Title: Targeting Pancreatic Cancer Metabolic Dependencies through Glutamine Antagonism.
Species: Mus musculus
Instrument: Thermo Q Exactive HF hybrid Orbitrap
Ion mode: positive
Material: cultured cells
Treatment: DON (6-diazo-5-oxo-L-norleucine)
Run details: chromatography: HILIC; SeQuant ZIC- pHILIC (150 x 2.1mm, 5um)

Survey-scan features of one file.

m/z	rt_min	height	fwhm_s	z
121.9324	9.41	8.1e4	6	-
78.0246	9.41	8.0e4	14	-
940.8800	9.41	7.5e4	17	-
257.1488	9.41	6.3e4	18	-
96.0642	9.41	3.9e4	81	-
130.1419	9.43	1.3e5	22	-
130.6138	9.43	7.7e4	12	-
129.7061	9.43	7.1e4	6	-
125.1073	9.43	5.9e4	72	-
742.5706	9.43	5.4e4	41	-
128.9539	9.43	5.2e4	15	-
198.1232	9.43	3.4e4	12	-
121.8891	9.45	2.5e5	9	-
129.8079	9.45	1.7e5	16	-
130.0698	9.45	1.5e5	5	-
130.4826	9.45	1.3e5	12	-
78.0314	9.45	9.8e4	16	-
73.0890	9.45	5.4e4	11	-
212.8271	9.45	5.1e4	20	-
811.5990	9.45	3.6e4	27	-
78.0206	9.47	2.0e5	8	-
121.8675	9.47	1.8e5	5	-
130.5115	9.47	1.7e5	12	-
78.0091	9.47	1.2e5	8	-
132.1019	9.47	1.2e5	10	-
78.0324	9.47	9.0e4	7	-
77.9867	9.47	8.9e4	7	-
437.1313	9.47	8.7e4	18	-
121.8960	9.47	5.4e4	11	-
93.7457	9.47	5.1e4	42	-
796.6163	9.47	4.8e4	16	-
261.1439	9.47	3.7e4	14	-
226.0445	9.50	2.2e5	18	-
212.1500	9.50	2.0e5	21	-
129.8090	9.50	1.3e5	24	-
103.9557	9.50	1.3e5	220	-
121.8462	9.50	7.7e4	8	-
136.0617	9.50	7.5e4	22	-
706.5357	9.50	5.4e4	32	-
252.0950	9.50	4.8e4	13	-
121.8907	9.52	2.4e5	11	-
121.8685	9.52	2.3e5	8	-
77.9990	9.52	1.8e5	10	-
121.9142	9.52	1.7e5	11	-
78.0218	9.52	1.6e5	9	-
78.0110	9.52	1.3e5	7	-
126.0661	9.52	7.8e4	16	-
117.0677	9.52	7.7e4	7	-
78.0013	9.52	6.2e4	31	-
77.9875	9.52	5.9e4	12	-
129.0918	9.52	5.5e4	19	-
182.1251	9.52	5.4e4	17	-
230.1131	9.52	5.2e4	14	-
129.0663	9.52	4.3e4	8	-
121.8742	9.52	3.3e4	11	-
78.0097	9.55	1.5e5	11	-
88.0761	9.55	1.3e5	12	-
144.0962	9.55	1.2e5	17	-
172.1158	9.55	1.1e5	102	-
121.0647	9.55	9.5e4	12	-
769.5893	9.55	6.0e4	49	-
78.0334	9.55	5.7e4	22	-
283.0529	9.55	5.0e4	25	-
218.1131	9.55	4.7e4	13	-
816.6429	9.55	4.5e4	17	-
288.2019	9.55	3.6e4	21	-
109.0650	9.55	3.4e4	7	-
130.2127	9.57	2.4e5	7	-
118.0653	9.57	2.4e5	17	-
78.0212	9.57	2.1e5	12	-
173.0814	9.57	1.4e5	16	-
194.0844	9.57	1.3e5	83	-
204.0628	9.57	1.1e5	13	-
78.0101	9.57	1.0e5	11	-
940.6844	9.57	9.4e4	5	-
121.8454	9.57	8.2e4	7	-
170.0924	9.57	7.6e4	14	-
121.8696	9.57	6.1e4	26	-
137.0594	9.57	6.0e4	10	-
199.0687	9.57	5.8e4	15	-
369.2121	9.57	5.3e4	31	-
139.0499	9.57	5.3e4	13	-
146.1651	9.57	5.3e4	62	-
128.0709	9.57	5.0e4	14	-
236.0806	9.57	4.9e4	18	-
121.9353	9.57	4.3e4	10	-
336.3247	9.57	3.6e4	13	-
77.9981	9.59	1.9e5	13	-
121.9127	9.59	1.9e5	9	-
101.0696	9.59	1.6e5	16	-
487.5645	9.59	1.3e5	12	-
121.0651	9.59	7.9e4	9	-
212.2065	9.59	6.7e4	11	-
487.7419	9.59	4.8e4	11	-
103.0546	9.59	4.3e4	13	-
940.9827	9.59	4.3e4	6	-
155.0703	9.59	4.3e4	26	-
129.8100	9.59	4.1e4	8	-
809.5831	9.59	4.1e4	22	-
121.9662	9.59	3.7e4	10	-
